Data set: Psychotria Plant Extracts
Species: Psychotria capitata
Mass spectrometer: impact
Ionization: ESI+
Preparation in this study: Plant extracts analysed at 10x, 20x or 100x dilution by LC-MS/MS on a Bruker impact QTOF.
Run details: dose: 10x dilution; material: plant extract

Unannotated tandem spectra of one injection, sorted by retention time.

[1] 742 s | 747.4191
'107.085','45'|'131.089','48'|'159.119','41'|'169.125','45'|'175.118','43'|'203.056','65'|'243.080','68'|'252.882','44'|'255.083','44'|'268.061','54'|'289.261','44'|'336.259','42'|'341.213','61'|'343.189','45'|'346.208','53'|'360.076','44'|'395.457','45'|'401.237','47'|'409.258','43'|'469.205','57'|'470.204','64'|'519.177','42'|'519.296','123'|'520.294','59'|'618.600','46'|'671.044','42'|'745.416','42'|'747.428','999'

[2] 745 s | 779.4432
'109.026','29'|'114.860','19'|'120.091','19'|'145.053','40'|'173.127','32'|'175.108','20'|'185.039','26'|'185.060','27'|'193.120','27'|'225.147','27'|'243.085','44'|'261.225','21'|'267.157','31'|'283.149','122'|'284.159','24'|'335.255','79'|'339.181','39'|'499.209','24'|'501.231','366'|'502.234','102'|'503.241','25'|'519.291','296'|'520.293','90'|'617.399','23'|'618.401','20'|'720.415','21'|'777.423','27'|'779.454','999'

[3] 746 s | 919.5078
'238.950','135'|'250.911','193'|'256.964','131'|'320.919','128'|'321.924','188'|'433.938','160'|'453.956','269'|'454.927','114'|'543.962','135'|'545.953','147'|'565.967','250'|'566.977','121'|'567.016','147'|'655.974','141'|'657.978','198'|'659.360','174'|'663.279','193'|'664.301','122'|'675.978','148'|'677.973','935'|'678.999','136'|'757.481','178'|'780.451','117'|'789.994','999'|'790.987','299'|'808.011','143'|'848.498','129'|'848.538','112'

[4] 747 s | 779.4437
'115.039','45'|'131.085','45'|'147.108','41'|'149.094','47'|'158.964','42'|'161.138','38'|'185.048','42'|'193.120','41'|'225.142','40'|'243.083','63'|'244.078','40'|'283.151','186'|'288.929','64'|'335.265','64'|'339.183','38'|'372.151','52'|'380.859','39'|'443.246','38'|'501.230','452'|'502.239','165'|'519.294','290'|'520.298','135'|'521.318','55'|'599.402','49'|'617.396','53'|'693.978','83'|'695.004','55'|'779.452','999'

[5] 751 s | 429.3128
'95.084','79'|'116.990','62'|'130.061','69'|'137.911','51'|'158.960','147'|'169.089','65'|'226.959','79'|'244.219','55'|'253.015','57'|'259.079','62'|'292.159','55'|'295.167','54'|'302.312','62'|'307.179','57'|'318.063','77'|'321.819','73'|'371.165','80'|'375.283','65'|'378.738','52'|'390.076','79'|'418.453','66'|'429.318','999'

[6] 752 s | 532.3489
'130.964','809'|'133.088','844'|'173.122','689'|'179.181','569'|'184.879','741'|'192.059','672'|'216.088','809'|'226.947','758'|'248.113','620'|'259.168','861'|'288.141','586'|'309.129','689'|'311.204','741'|'335.260','672'|'347.958','758'|'417.359','706'|'444.345','637'|'449.237','999'|'470.102','620'|'471.277','793'|'481.245','706'|'491.207','758'|'497.322','637'|'498.495','654'|'503.520','603'|'517.328','586'|'523.845','879'|'529.483','948'

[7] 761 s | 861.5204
'109.102','43'|'135.126','46'|'151.076','42'|'179.146','48'|'185.044','41'|'202.856','58'|'235.130','41'|'320.261','41'|'336.259','63'|'365.226','175'|'366.220','46'|'388.832','42'|'456.841','65'|'457.309','50'|'499.904','47'|'512.293','47'|'519.292','202'|'520.280','43'|'554.327','45'|'576.947','48'|'583.308','186'|'584.312','67'|'627.287','45'|'683.485','42'|'761.333','55'|'805.497','50'|'859.506','86'|'861.531','999'

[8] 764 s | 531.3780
'184.890','45'|'198.969','60'|'199.149','63'|'247.017','63'|'271.002','49'|'271.159','57'|'275.053','66'|'275.222','53'|'283.099','73'|'297.730','49'|'307.106','69'|'329.249','48'|'367.333','50'|'371.971','63'|'439.166','53'|'457.407','56'|'468.145','67'|'501.320','71'|'524.816','45'|'529.380','55'|'529.425','49'|'531.385','999'

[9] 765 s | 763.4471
'96.055','56'|'110.105','59'|'127.040','54'|'158.968','51'|'163.069','54'|'169.099','53'|'173.139','58'|'185.038','69'|'226.947','75'|'243.081','56'|'257.174','52'|'273.178','55'|'274.183','50'|'323.185','68'|'335.255','58'|'470.279','54'|'477.993','64'|'485.232','191'|'486.239','79'|'514.336','53'|'519.286','202'|'520.284','118'|'582.367','60'|'599.201','51'|'601.404','78'|'761.499','64'|'761.570','56'|'763.457','999'

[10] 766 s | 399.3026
'122.099','65'|'143.090','57'|'168.063','59'|'225.104','68'|'245.038','65'|'267.950','47'|'281.234','51'|'283.257','63'|'311.302','48'|'340.356','62'|'364.196','82'|'399.307','999'

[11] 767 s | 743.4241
'99.047','74'|'129.066','88'|'151.823','74'|'163.120','94'|'179.085','91'|'200.952','137'|'226.956','121'|'247.128','81'|'248.126','86'|'261.226','74'|'265.966','76'|'301.102','86'|'305.212','103'|'308.912','99'|'311.186','86'|'311.264','76'|'312.302','84'|'371.169','89'|'381.940','78'|'465.203','205'|'466.215','109'|'519.293','250'|'520.295','182'|'521.299','112'|'675.408','88'|'694.404','78'|'723.410','91'|'743.431','999'

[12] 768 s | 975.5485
'126.052','80'|'127.035','82'|'145.106','78'|'158.964','195'|'184.890','87'|'226.947','409'|'235.166','78'|'317.212','87'|'336.876','78'|'347.099','78'|'348.100','87'|'361.228','80'|'365.103','82'|'430.914','164'|'473.405','78'|'519.298','112'|'535.295','136'|'559.523','102'|'585.267','93'|'616.458','78'|'634.988','78'|'681.345','380'|'682.356','123'|'697.332','127'|'698.347','130'|'717.347','89'|'813.505','107'|'975.562','999'

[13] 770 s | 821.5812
'158.966','981'|'189.169','890'|'200.950','799'|'203.185','781'|'217.078','709'|'236.156','944'|'243.088','799'|'255.226','745'|'273.198','799'|'288.929','890'|'288.993','908'|'296.841','727'|'302.191','745'|'345.904','781'|'346.960','781'|'379.928','908'|'401.281','690'|'421.950','817'|'450.985','872'|'475.273','709'|'489.590','727'|'498.898','799'|'515.822','999'|'591.078','872'|'620.180','835'|'625.684','926'|'633.414','763'|'753.517','709'

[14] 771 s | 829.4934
'113.056','126'|'145.113','140'|'173.127','105'|'226.942','117'|'263.137','114'|'293.221','121'|'299.222','103'|'328.920','103'|'331.202','110'|'336.921','110'|'386.653','117'|'386.923','119'|'389.229','144'|'473.262','121'|'477.297','119'|'519.296','343'|'520.299','208'|'521.290','121'|'551.280','386'|'552.287','137'|'571.323','114'|'625.300','103'|'795.487','103'|'804.568','112'|'808.971','130'|'827.461','107'|'827.526','149'|'829.504','999'

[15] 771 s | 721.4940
'158.955','529'|'159.108','564'|'179.832','470'|'200.953','505'|'209.800','470'|'226.949','634'|'252.871','493'|'278.108','564'|'294.928','458'|'301.205','505'|'323.095','611'|'325.155','505'|'343.108','446'|'357.218','458'|'371.163','999'|'387.965','482'|'441.300','588'|'473.271','482'|'499.326','529'|'519.023','482'|'521.274','458'|'525.157','576'|'608.768','470'|'634.396','552'|'669.668','446'|'671.369','623'|'719.422','493'|'719.822','717'

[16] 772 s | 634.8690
'144.103','127'|'158.962','409'|'196.981','119'|'200.959','115'|'226.951','925'|'227.956','151'|'228.957','155'|'231.185','134'|'257.061','112'|'260.179','117'|'263.192','115'|'275.228','112'|'294.936','158'|'295.242','112'|'337.025','189'|'339.768','115'|'362.918','177'|'369.242','115'|'393.087','373'|'445.726','136'|'465.221','119'|'469.111','134'|'525.176','277'|'581.246','999'|'582.257','198'|'599.269','141'|'632.868','112'|'634.862','115'

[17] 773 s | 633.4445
'116.945','32'|'139.111','37'|'142.942','32'|'151.017','81'|'158.966','92'|'161.131','34'|'201.170','40'|'221.158','38'|'226.955','142'|'238.139','36'|'252.183','39'|'278.896','38'|'293.228','38'|'304.266','33'|'321.244','33'|'325.211','59'|'325.256','36'|'328.256','36'|'333.164','36'|'337.024','33'|'371.155','40'|'519.031','37'|'581.238','58'|'595.340','33'|'599.381','62'|'631.447','34'|'631.788','45'|'633.454','999'

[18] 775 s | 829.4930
'127.040','123'|'135.124','97'|'145.104','125'|'158.964','137'|'185.045','174'|'200.953','105'|'243.079','217'|'325.211','411'|'326.209','118'|'333.205','260'|'334.209','105'|'335.252','188'|'363.259','109'|'371.192','112'|'439.191','104'|'467.232','97'|'519.292','999'|'520.289','278'|'550.183','97'|'551.278','735'|'552.285','426'|'553.298','109'|'667.429','104'|'667.466','165'|'691.397','155'|'717.414','137'|'731.436','145'|'758.449','148'

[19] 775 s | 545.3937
'102.058','17'|'105.070','16'|'149.133','22'|'160.972','15'|'167.146','16'|'177.958','14'|'258.045','17'|'269.323','16'|'283.293','16'|'341.995','15'|'343.056','18'|'343.211','19'|'344.388','20'|'347.216','18'|'353.414','17'|'371.180','20'|'419.329','15'|'468.481','18'|'474.349','17'|'477.776','19'|'479.138','17'|'499.294','15'|'517.346','22'|'517.382','17'|'532.503','16'|'542.548','17'|'543.850','21'|'545.400','999'

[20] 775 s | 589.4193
'111.042','71'|'149.103','56'|'176.921','56'|'184.898','54'|'200.964','71'|'237.163','72'|'279.171','63'|'311.295','77'|'313.279','56'|'320.852','71'|'330.261','56'|'336.931','60'|'349.686','51'|'373.169','50'|'375.171','59'|'381.683','68'|'397.478','60'|'440.180','62'|'477.183','83'|'506.315','53'|'540.312','66'|'556.348','65'|'558.839','86'|'573.449','56'|'586.363','60'|'586.572','102'|'587.547','59'|'589.426','999'

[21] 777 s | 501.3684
'137.008','20'|'158.965','75'|'177.085','20'|'194.980','24'|'226.950','22'|'231.124','26'|'245.109','24'|'255.109','25'|'264.890','24'|'266.184','21'|'277.057','20'|'278.842','24'|'301.219','30'|'371.268','22'|'373.165','25'|'410.019','20'|'417.790','25'|'444.307','21'|'452.123','34'|'458.561','27'|'479.103','25'|'482.464','21'|'484.218','24'|'484.306','24'|'498.930','20'|'499.112','22'|'499.241','23'|'501.376','999'

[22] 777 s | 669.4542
'113.977','105'|'129.993','91'|'135.008','97'|'148.904','97'|'153.029','109'|'158.971','105'|'162.148','95'|'226.952','329'|'265.969','93'|'283.263','999'|'284.264','406'|'311.127','99'|'311.294','541'|'312.298','242'|'333.240','161'|'335.176','97'|'354.223','93'|'411.124','105'|'420.814','111'|'467.197','309'|'468.206','157'|'496.807','99'|'531.241','93'|'544.516','91'|'600.351','117'|'655.834','91'|'665.087','113'|'667.416','101'

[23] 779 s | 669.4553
'117.150','27'|'149.133','26'|'158.964','40'|'226.952','126'|'253.081','32'|'283.264','310'|'284.268','73'|'294.770','30'|'311.186','30'|'311.222','30'|'311.295','246'|'311.358','35'|'312.294','157'|'313.304','47'|'340.359','26'|'400.914','31'|'413.294','26'|'467.200','53'|'540.076','29'|'602.597','30'|'633.324','38'|'635.906','28'|'636.825','30'|'644.063','31'|'651.468','29'|'663.194','37'|'666.530','32'|'669.464','999'

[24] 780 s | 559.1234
'95.086','64'|'150.048','67'|'156.075','58'|'209.020','62'|'210.023','58'|'223.072','62'|'227.052','51'|'229.045','55'|'265.023','55'|'270.007','61'|'271.920','73'|'281.712','57'|'369.851','93'|'396.436','61'|'406.337','75'|'413.262','58'|'446.332','51'|'461.202','61'|'499.233','55'|'499.451','60'|'513.389','61'|'519.227','64'|'537.822','64'|'541.520','60'|'544.967','62'|'557.326','68'|'557.490','94'|'559.128','999'

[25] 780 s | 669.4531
'177.117','87'|'226.951','235'|'251.119','100'|'283.197','94'|'283.262','940'|'284.269','361'|'311.294','999'|'312.300','327'|'316.709','113'|'329.234','113'|'345.227','91'|'349.210','100'|'356.087','98'|'362.915','100'|'439.145','113'|'467.207','131'|'473.306','107'|'498.899','98'|'517.659','89'|'575.853','120'|'602.270','91'|'666.423','113'|'666.910','107'|'667.225','89'|'667.396','100'|'667.429','111'|'667.469','120'|'667.924','89'

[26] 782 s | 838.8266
'158.965','261'|'162.179','82'|'181.118','89'|'195.150','90'|'226.952','999'|'227.959','163'|'237.974','71'|'243.955','71'|'246.930','94'|'273.107','73'|'294.938','108'|'303.268','80'|'320.158','73'|'329.033','75'|'343.212','89'|'362.925','370'|'371.246','73'|'417.392','96'|'424.887','73'|'429.325','78'|'430.918','169'|'432.911','73'|'446.921','82'|'479.797','78'|'503.248','75'|'512.596','89'|'519.364','76'|'672.924','71'

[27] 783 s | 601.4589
'153.084','47'|'158.972','54'|'180.971','38'|'193.126','42'|'194.992','57'|'198.961','46'|'207.105','38'|'214.005','39'|'223.063','42'|'226.950','81'|'227.956','46'|'249.149','40'|'278.099','47'|'320.297','66'|'328.307','40'|'358.262','44'|'359.212','51'|'380.251','42'|'461.328','40'|'500.573','51'|'509.334','44'|'517.370','49'|'536.397','58'|'565.314','39'|'569.363','54'|'598.905','49'|'599.312','44'|'601.463','999'

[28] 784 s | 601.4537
'109.099','657'|'129.984','556'|'157.099','571'|'159.986','885'|'194.994','713'|'198.972','614'|'210.993','657'|'226.896','542'|'226.954','999'|'252.876','542'|'253.054','556'|'280.274','556'|'298.858','585'|'309.217','528'|'328.409','571'|'410.266','599'|'415.370','571'|'419.228','614'|'443.788','542'|'466.571','556'|'537.370','699'|'564.808','542'|'567.384','742'|'570.822','799'|'579.854','699'|'598.379','628'|'599.393','671'|'599.451','642'

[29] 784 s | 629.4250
'123.080','445'|'147.096','506'|'182.094','493'|'197.971','578'|'205.907','518'|'223.043','469'|'226.952','698'|'233.078','421'|'242.952','457'|'277.220','421'|'281.244','481'|'287.142','445'|'292.871','638'|'320.115','445'|'325.285','530'|'332.192','542'|'333.201','481'|'337.912','433'|'359.208','506'|'359.880','457'|'494.248','566'|'542.383','445'|'565.116','433'|'575.310','481'|'575.353','433'|'609.148','578'|'627.269','433'|'627.409','999'

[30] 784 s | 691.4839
'158.969','118'|'200.954','127'|'201.954','85'|'216.912','76'|'217.081','85'|'226.949','364'|'264.062','111'|'282.902','69'|'332.188','104'|'336.921','166'|'336.947','94'|'347.287','78'|'430.905','71'|'434.321','67'|'435.263','94'|'519.364','71'|'545.470','69'|'602.227','72'|'608.873','67'|'622.890','80'|'657.927','90'|'658.387','90'|'658.443','71'|'685.768','78'|'689.405','88'|'689.515','182'|'689.850','71'|'691.490','999'

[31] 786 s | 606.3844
'117.087','110'|'129.993','115'|'132.982','107'|'147.069','107'|'158.969','103'|'200.954','117'|'201.052','112'|'221.076','125'|'226.948','100'|'245.075','110'|'265.946','105'|'355.153','115'|'356.794','139'|'359.234','125'|'400.998','120'|'404.942','120'|'429.279','117'|'437.189','117'|'460.298','134'|'477.024','115'|'506.790','142'|'538.279','134'|'553.770','115'|'598.150','112'|'602.456','112'|'603.445','999'|'604.452','464'|'604.728','166'

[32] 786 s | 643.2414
'130.989','324'|'135.123','297'|'173.080','364'|'179.104','317'|'200.948','297'|'283.257','486'|'301.216','581'|'303.247','358'|'347.008','405'|'371.163','547'|'372.178','304'|'376.344','283'|'385.301','324'|'440.218','283'|'473.180','304'|'477.172','290'|'492.488','304'|'527.345','331'|'528.237','297'|'561.440','331'|'583.862','412'|'606.395','999'|'606.561','364'|'606.900','682'|'607.392','547'|'614.242','317'|'640.418','364'|'640.943','432'

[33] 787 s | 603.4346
'158.969','50'|'162.981','52'|'178.963','49'|'183.135','59'|'188.108','53'|'226.956','79'|'232.998','56'|'239.163','56'|'267.081','62'|'291.197','50'|'295.215','50'|'307.305','55'|'311.243','52'|'397.233','63'|'407.288','60'|'465.213','51'|'490.088','57'|'499.144','54'|'531.453','56'|'537.388','69'|'548.206','55'|'557.504','49'|'569.351','62'|'582.382','75'|'586.481','55'|'600.737','51'|'601.457','194'|'603.440','999'

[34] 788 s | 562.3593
'158.963','60'|'187.151','54'|'226.954','57'|'241.137','57'|'246.139','60'|'266.983','60'|'283.287','54'|'303.129','57'|'307.211','60'|'309.339','76'|'333.070','56'|'349.206','56'|'424.783','56'|'496.359','60'|'496.404','55'|'497.380','60'|'506.758','55'|'523.080','63'|'525.828','66'|'541.488','62'|'559.192','58'|'559.413','514'|'559.509','111'|'559.616','65'|'559.752','57'|'560.419','458'|'560.511','71'|'562.366','999'

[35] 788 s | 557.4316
'133.086','443'|'181.954','480'|'218.929','519'|'277.117','468'|'282.283','417'|'301.206','999'|'346.286','405'|'353.920','417'|'410.282','582'|'430.393','430'|'456.454','443'|'516.184','480'|'517.387','417'|'555.888','721'

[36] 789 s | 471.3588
'121.015','35'|'128.150','32'|'129.988','34'|'130.163','33'|'133.886','34'|'137.008','44'|'138.014','34'|'173.119','37'|'194.122','31'|'200.962','27'|'223.104','34'|'250.155','27'|'295.769','37'|'301.772','29'|'327.211','35'|'342.106','33'|'351.095','34'|'377.267','29'|'389.405','47'|'421.369','34'|'453.220','29'|'455.311','47'|'461.516','27'|'464.462','27'|'468.348','28'|'469.110','39'|'469.381','168'|'471.365','999'

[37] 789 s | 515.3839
'107.972','41'|'133.079','38'|'133.116','40'|'158.965','41'|'197.839','38'|'199.115','47'|'206.167','46'|'238.038','35'|'246.879','38'|'262.969','36'|'286.947','35'|'291.119','43'|'295.143','37'|'342.231','65'|'356.805','35'|'388.001','46'|'392.112','47'|'413.112','47'|'442.124','40'|'444.068','42'|'473.344','37'|'483.207','42'|'501.280','37'|'513.280','35'|'513.330','44'|'513.411','520'|'515.389','999'

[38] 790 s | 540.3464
'116.049','367'|'135.005','509'|'139.097','556'|'185.884','462'|'200.953','669'|'203.027','414'|'226.956','688'|'265.958','405'|'271.123','367'|'327.247','490'|'336.927','405'|'359.894','481'|'381.823','349'|'396.935','396'|'398.427','462'|'456.378','358'|'467.314','405'|'470.335','396'|'472.366','433'|'475.251','414'|'508.287','452'|'514.494','509'|'521.524','377'|'537.389','452'|'537.544','386'|'538.369','386'|'538.399','999'|'538.470','396'

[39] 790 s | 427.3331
'134.998','649'|'149.048','616'|'158.958','533'|'179.816','566'|'212.026','566'|'220.177','699'|'221.952','749'|'263.984','616'|'276.852','549'|'294.299','649'|'342.923','566'|'354.230','799'|'361.353','765'|'385.183','566'|'387.174','666'|'389.951','716'|'403.005','749'|'423.382','999'

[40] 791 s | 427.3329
'127.995','50'|'147.009','41'|'158.968','60'|'198.122','45'|'203.171','38'|'268.263','39'|'311.302','44'|'343.226','45'|'352.143','41'|'357.166','61'|'369.193','42'|'378.122','50'|'407.139','55'|'416.221','50'|'423.488','56'|'425.365','185'|'427.337','999'

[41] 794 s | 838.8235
'137.092','47'|'153.967','60'|'158.962','158'|'172.039','49'|'173.020','58'|'199.891','51'|'226.951','999'|'227.948','77'|'294.937','96'|'329.245','47'|'346.404','48'|'362.929','189'|'363.935','44'|'430.744','44'|'430.785','51'|'430.910','145'|'431.968','44'|'432.924','45'|'478.285','44'|'478.960','48'|'496.391','45'|'498.906','74'|'568.464','51'|'648.434','47'|'667.132','49'|'688.004','56'|'766.913','48'|'836.529','47'

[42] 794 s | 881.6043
'158.968','319'|'200.954','797'|'218.103','305'|'226.952','777'|'242.927','277'|'265.959','312'|'266.964','319'|'296.859','305'|'304.965','284'|'306.886','291'|'310.906','312'|'329.239','277'|'336.932','999'|'371.157','305'|'394.836','291'|'417.879','277'|'446.887','284'|'471.328','305'|'661.847','319'|'772.893','319'|'811.494','367'|'812.492','382'|'816.501','312'|'837.547','354'|'845.526','291'|'878.564','437'|'878.635','284'|'879.623','423'

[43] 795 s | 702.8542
'134.966','77'|'137.111','74'|'158.964','446'|'159.966','76'|'200.209','66'|'222.920','84'|'226.951','999'|'227.958','87'|'255.147','79'|'263.131','61'|'294.941','90'|'329.191','71'|'347.209','64'|'362.932','111'|'413.331','64'|'415.316','64'|'417.379','76'|'427.853','63'|'640.557','68'|'642.508','69'|'669.465','69'|'669.957','69'|'670.282','71'|'670.890','61'|'699.445','60'|'699.991','74'|'700.512','64'|'700.907','64'

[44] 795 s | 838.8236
'96.026','69'|'119.891','79'|'122.888','77'|'147.192','82'|'158.963','347'|'159.963','68'|'218.141','72'|'226.952','999'|'227.957','110'|'228.951','90'|'254.156','66'|'294.936','166'|'295.948','68'|'296.896','69'|'296.999','66'|'299.264','82'|'344.754','64'|'356.888','63'|'362.926','375'|'430.928','124'|'439.135','77'|'445.201','68'|'488.881','63'|'498.907','74'|'519.295','66'|'613.482','68'|'631.467','68'|'837.075','118'

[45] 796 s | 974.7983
'158.963','180'|'192.070','105'|'196.135','113'|'226.953','999'|'227.954','93'|'228.951','103'|'243.942','93'|'247.812','137'|'265.961','182'|'294.941','108'|'319.005','127'|'320.863','103'|'353.909','101'|'362.929','328'|'366.906','110'|'384.910','101'|'430.915','359'|'505.970','110'|'511.888','105'|'539.300','101'|'585.017','98'|'611.566','96'|'619.523','98'|'656.487','110'|'702.842','103'|'746.133','93'|'799.512','101'|'907.631','105'

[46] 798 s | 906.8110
'103.058','73'|'108.928','107'|'130.989','109'|'136.818','78'|'157.843','75'|'158.964','219'|'159.855','91'|'183.162','80'|'194.975','73'|'216.923','87'|'226.952','999'|'227.956','125'|'265.971','77'|'283.275','127'|'294.936','139'|'301.217','87'|'362.925','380'|'363.920','130'|'374.178','77'|'430.910','246'|'566.888','82'|'583.267','80'|'651.210','89'|'656.416','77'|'770.870','121'|'874.093','120'|'903.562','86'|'904.539','112'

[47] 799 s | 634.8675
'133.985','77'|'158.964','972'|'159.973','85'|'184.885','96'|'225.268','83'|'226.951','999'|'227.954','98'|'229.961','87'|'254.912','87'|'259.098','77'|'283.261','91'|'294.947','98'|'311.296','208'|'339.193','118'|'362.929','106'|'380.891','85'|'388.864','79'|'504.364','89'|'519.345','87'|'559.984','77'|'566.156','100'|'567.398','81'|'574.517','112'|'590.082','93'|'609.751','118'|'631.438','120'|'631.903','98'|'632.448','268'

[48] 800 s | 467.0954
'116.055','920'|'129.988','507'|'147.067','555'|'156.133','920'|'158.962','666'|'184.887','571'|'192.802','888'|'198.958','587'|'207.051','777'|'237.845','666'|'239.099','571'|'254.061','634'|'256.064','587'|'266.051','618'|'306.929','808'|'309.182','523'|'311.085','634'|'355.112','761'|'385.160','983'|'386.200','555'|'399.489','650'|'415.357','618'|'435.072','571'|'441.217','730'|'459.526','682'|'462.461','999'

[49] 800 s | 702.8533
'158.965','249'|'211.013','57'|'226.952','999'|'285.028','60'|'309.112','64'|'325.263','61'|'338.039','58'|'341.199','55'|'361.240','63'|'362.928','136'|'398.281','60'|'430.908','96'|'437.191','67'|'449.276','60'|'491.357','61'|'517.474','69'|'537.766','70'|'633.155','55'|'635.119','67'|'635.429','104'|'635.465','79'|'669.973','55'|'678.412','60'|'699.496','67'|'699.960','66'|'700.474','144'|'700.659','55'|'700.986','69'

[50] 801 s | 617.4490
'168.983','500'|'178.915','352'|'200.945','421'|'226.955','666'|'255.115','538'|'283.274','480'|'285.250','489'|'309.315','489'|'318.216','489'|'326.284','460'|'357.072','401'|'385.152','382'|'385.187','333'|'461.255','362'|'479.287','352'|'501.428','333'|'504.409','441'|'521.306','343'|'524.128','392'|'526.016','372'|'552.319','431'|'553.330','411'|'573.673','460'|'582.410','519'|'582.833','538'|'584.877','509'|'615.155','607'|'615.578','999'

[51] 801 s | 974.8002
'155.021','104'|'158.964','364'|'226.951','999'|'227.175','125'|'229.771','89'|'265.960','144'|'294.863','142'|'301.216','106'|'313.219','108'|'318.099','97'|'329.238','93'|'338.204','102'|'362.928','307'|'430.911','428'|'432.449','135'|'467.095','290'|'498.880','157'|'499.911','121'|'510.727','89'|'534.858','108'|'566.898','305'|'567.312','99'|'634.878','121'|'635.435','97'|'673.883','95'|'770.848','91'|'809.912','99'|'828.781','99'
